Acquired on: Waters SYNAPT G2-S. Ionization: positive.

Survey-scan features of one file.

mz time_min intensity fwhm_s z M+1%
104.107 0.60 2.3e5 9 - -
130.159 0.60 1.4e5 9 - -
202.181 0.60 4.3e4 14 - -
277.104 0.60 3.6e4 9 - -
321.131 0.60 3.3e4 9 - -
409.183 0.60 2.4e4 9 - -
453.209 0.60 2.0e4 9 - -
162.113 0.65 2.7e5 12 1 7
381.110 0.65 1.9e5 12 - -
105.071 0.70 1.9e6 9 - -
69.045 0.70 1.2e5 15 - -
430.244 0.70 2.5e4 12 - -
74.097 0.70 1.7e4 15 - -
583.377 0.75 5.8e4 9 2 63
119.086 0.75 4.9e4 18 - -
381.251 0.81 2.3e4 12 - -
304.299 0.86 2.2e4 12 - -
544.339 1.04 3.2e4 23 1 35
678.479 1.09 1.3e5 9 - -
722.505 1.09 1.0e5 14 - -
590.426 1.14 2.5e5 12 - -
546.400 1.14 2.2e5 9 - -
634.452 1.14 1.3e5 9 - -
529.373 1.14 2.0e4 12 - -
502.374 1.19 1.9e5 9 - -
441.321 1.19 7.3e4 12 - -
397.295 1.24 3.1e4 9 - -
661.301 1.24 2.5e4 23 - -
271.154 1.24 2.0e4 9 - -
496.339 1.29 1.5e6 9 1 21
534.296 1.29 1.1e5 9 - -
518.321 1.29 1.1e5 9 - -
402.357 1.29 6.4e4 12 1 24
639.317 1.29 3.8e4 26 - -
104.108 1.29 3.6e4 12 - -
372.347 1.29 3.2e4 12 - -
522.355 1.34 1.4e5 9 - -
186.058 1.57 1.4e5 334 - -
650.438 1.62 1.7e4 9 1 37
428.373 1.67 3.0e4 12 1 27
524.371 1.77 3.6e5 9 1 23
430.388 1.77 8.0e4 9 1 22
400.379 1.82 2.2e4 15 - -
284.295 2.53 3.0e4 14 - -
269.227 2.84 2.4e4 14 - -
341.304 2.89 4.0e4 14 - -
368.425 3.37 3.5e4 14 - -
311.295 3.37 1.7e4 14 - -
350.254 3.50 3.9e4 359 - -
301.142 3.50 2.6e4 331 - -
659.983 3.60 4.3e4 174 - -
312.326 3.60 3.0e4 12 - -
681.494 3.70 6.2e4 241 2 66
571.930 3.70 2.3e4 163 1 12
637.468 3.75 6.0e4 184 2 71
593.441 3.75 4.9e4 165 2 66
725.520 3.75 3.8e4 160 2 76
747.532 3.75 2.7e4 145 2 77
549.416 3.75 2.7e4 149 1 24
645.466 3.75 2.4e4 324 2 67
623.451 3.75 2.1e4 328 2 71
660.483 3.75 2.0e4 154 - -
769.546 3.75 1.8e4 187 2 82
703.507 3.80 4.8e4 195 - -
217.018 3.80 2.4e4 174 - -
689.491 3.80 1.7e4 299 - -
615.455 3.85 5.3e4 168 2 70
527.401 3.85 1.8e4 165 - -
659.481 3.93 6.3e4 174 - -
571.428 3.93 3.6e4 177 - -
704.008 4.03 3.7e4 177 2 44
413.266 4.13 1.3e5 174 1 25
441.297 4.18 9.4e4 171 1 27
366.373 4.28 5.1e4 14 - -
455.313 4.33 2.0e4 139 - -
429.240 4.41 5.4e4 174 1 26
778.538 4.56 3.3e4 9 1 45
457.272 4.66 4.5e4 162 1 28
365.137 4.82 2.4e5 331 1 20
778.538 4.89 2.9e4 14 - -
338.108 4.95 4.8e4 331 - -
780.551 4.95 2.5e4 9 - -
804.553 5.05 3.8e5 12 1 45
842.509 5.05 1.0e5 20 1 46
826.534 5.05 4.6e4 20 1 53
623.502 5.20 1.8e4 17 1 51
599.503 5.25 2.5e5 9 1 39
313.273 5.25 3.6e4 14 - -
830.567 5.30 1.5e5 14 1 47
868.523 5.30 3.9e4 14 - -
780.552 5.38 2.0e5 11 1 45
730.536 5.38 9.9e4 14 1 39
625.519 5.38 8.2e4 14 1 42
818.509 5.38 4.4e4 20 1 45
802.534 5.38 2.5e4 11 - -
682.494 5.38 2.4e4 26 - -
768.493 5.38 2.3e4 14 - -
337.105 5.48 3.1e5 328 - -
792.554 5.53 3.5e4 12 - -
261.110 5.53 2.3e4 331 - -
